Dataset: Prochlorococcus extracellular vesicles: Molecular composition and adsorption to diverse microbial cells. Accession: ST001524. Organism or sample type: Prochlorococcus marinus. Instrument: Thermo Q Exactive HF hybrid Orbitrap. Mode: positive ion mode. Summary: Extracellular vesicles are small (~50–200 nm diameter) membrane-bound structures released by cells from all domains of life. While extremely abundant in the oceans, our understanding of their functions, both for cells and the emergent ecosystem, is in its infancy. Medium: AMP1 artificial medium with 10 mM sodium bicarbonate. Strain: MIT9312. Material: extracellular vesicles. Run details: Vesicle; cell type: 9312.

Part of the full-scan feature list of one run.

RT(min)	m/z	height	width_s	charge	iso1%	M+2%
24.42	310.879	3.4e5	12	-	-	-
24.42	628.735	3.3e5	5	-	-	-
24.42	448.825	3.1e5	13	-	-	-
24.42	314.819	3.0e5	8	-	-	-
24.42	246.882	2.6e5	9	-	-	-
24.42	187.945	2.4e5	15	-	-	-
24.42	492.821	2.3e5	9	-	-	-
24.42	402.798	1.9e5	9	-	-	-
24.42	230.913	1.5e5	14	-	-	-
24.43	218.866	5.6e5	9	-	-	-
24.43	322.857	5.5e5	10	-	-	-
24.43	406.802	5.5e5	11	-	-	-
24.43	360.814	4.3e5	8	-	-	-
24.43	300.811	3.9e5	8	-	-	-
24.43	606.753	3.7e5	7	-	-	-
24.43	632.764	3.7e5	8	-	-	-
24.43	218.896	3.6e5	15	-	-	-
24.43	532.807	3.5e5	11	-	-	-
24.43	712.717	3.3e5	8	-	-	-
24.43	264.886	2.9e5	15	-	-	-
24.43	456.798	2.6e5	9	-	-	-
24.43	528.741	2.5e5	7	-	-	-
24.43	309.883	2.5e5	11	-	-	-
24.43	256.860	2.5e5	8	-	-	-
24.43	340.797	2.4e5	12	-	-	-
24.43	420.752	2.3e5	8	-	-	-
24.43	464.799	2.2e5	10	-	-	-
24.43	570.763	2.2e5	8	-	-	-
24.43	408.806	2.1e5	9	-	-	-
24.43	552.759	2.1e5	7	-	-	-
24.43	220.858	1.9e5	10	-	-	-
24.43	392.865	1.9e5	9	-	-	-
24.43	276.824	1.7e5	10	-	-	-
24.45	506.797	4.6e5	7	-	-	-
24.45	300.842	3.3e5	13	-	-	-
24.45	280.860	2.5e5	13	-	-	-
24.45	234.869	2.3e5	13	-	-	-
24.45	422.777	2.3e5	10	-	-	-
24.45	354.780	2.2e5	5	-	-	-
24.45	472.772	2.2e5	9	-	-	-
24.45	386.824	2.0e5	10	-	-	-
24.45	260.883	2.0e5	10	-	-	-
24.45	422.814	2.0e5	8	-	-	-
24.45	486.781	1.9e5	9	-	-	-
24.46	234.834	4.9e5	12	-	-	-
24.46	212.852	3.6e5	13	-	-	-
24.46	274.858	2.8e5	10	-	-	-
24.46	342.861	2.6e5	13	-	-	-
24.46	268.890	2.4e5	12	-	-	-
24.46	252.844	1.8e5	9	-	-	-
24.46	290.800	1.8e5	9	-	-	-
24.46	594.713	1.4e5	5	-	-	-
24.48	244.908	3.7e5	15	-	-	-
24.48	220.890	3.5e5	13	-	-	-
24.48	326.887	3.4e5	16	-	-	-
24.48	302.842	3.2e5	12	-	-	-
24.48	205.957	3.2e5	18	-	-	-
24.48	260.850	2.7e5	12	-	-	-
24.48	136.950	1.6e5	21	-	-	-
24.48	270.907	1.3e5	7	-	-	-
24.49	182.902	3.4e5	17	-	-	-
24.49	199.949	3.3e5	16	-	-	-
24.49	238.868	1.8e5	11	-	-	-
24.49	178.903	1.4e5	11	-	-	-
24.49	163.996	1.1e5	17	-	-	-
24.51	121.973	1.5e5	17	-	-	-
24.52	203.956	3.6e5	25	-	-	-
24.52	198.876	3.3e5	15	-	-	-
24.52	152.920	2.9e5	14	-	-	-
24.52	219.930	2.8e5	16	-	-	-
24.52	276.850	1.9e5	13	-	-	-
24.52	318.816	1.7e5	8	-	-	-
24.52	382.814	1.6e5	13	-	-	-
24.52	328.884	1.5e5	22	-	-	-
24.54	322.845	2.3e5	19	-	-	-
24.54	360.833	2.0e5	13	-	-	-
24.54	254.868	1.9e5	13	-	-	-
24.54	366.840	1.5e5	18	-	-	-
24.54	138.944	1.3e5	13	-	-	-
24.54	176.894	1.3e5	10	-	-	-
24.54	270.894	1.2e5	6	-	-	-
24.54	177.976	1.0e5	16	-	-	-
24.55	137.980	4.2e5	22	-	-	-
24.55	260.876	3.5e5	18	-	-	-
24.55	344.858	2.5e5	18	-	-	-
24.55	338.819	1.8e5	12	-	-	-
24.55	316.836	1.7e5	12	-	-	-
24.55	153.958	1.5e5	18	-	-	-
24.57	238.894	5.3e5	17	1	13	-
24.57	179.007	1.8e5	18	-	-	-
24.57	154.918	5.6e4	6	-	-	-
24.58	300.862	2.8e5	20	-	-	-
24.58	217.946	1.6e5	12	-	-	-
24.58	148.967	1.1e5	15	-	-	-
24.58	300.901	7.5e4	11	-	-	-
24.60	165.071	3.2e5	26	-	-	-
24.60	294.855	1.8e5	15	-	-	-
24.60	223.921	6.9e4	24	-	-	-
24.60	165.964	4.6e4	11	-	-	-
24.61	239.928	3.7e5	18	-	-	-
24.61	268.893	8.3e4	7	-	-	-
24.61	124.938	5.8e4	18	-	-	-
24.63	284.927	6.7e4	16	-	-	-
24.63	138.981	5.1e4	6	-	-	-
24.65	191.028	4.6e4	17	-	-	-
24.66	113.060	3.9e4	8	-	-	-
24.68	153.113	4.3e4	19	-	-	-
24.68	86.084	4.0e4	9	-	-	-
24.69	328.853	4.0e4	12	-	-	-
24.69	151.061	3.9e4	6	-	-	-
24.71	402.817	5.9e4	17	-	-	-
24.72	222.024	5.0e4	10	-	-	-
24.76	128.118	1.2e5	10	-	-	-
24.80	386.843	4.9e4	16	-	-	-
24.80	142.086	3.9e4	6	-	-	-
24.80	219.944	3.8e4	18	-	-	-
24.85	95.050	3.8e4	11	-	-	-
24.87	524.793	4.9e4	9	-	-	-
24.87	254.872	3.9e4	12	-	-	-
24.90	189.113	4.3e4	11	-	-	-
24.92	267.976	4.5e4	16	-	-	-
24.92	152.039	3.8e4	14	-	-	-
24.93	241.952	3.8e4	6	-	-	-
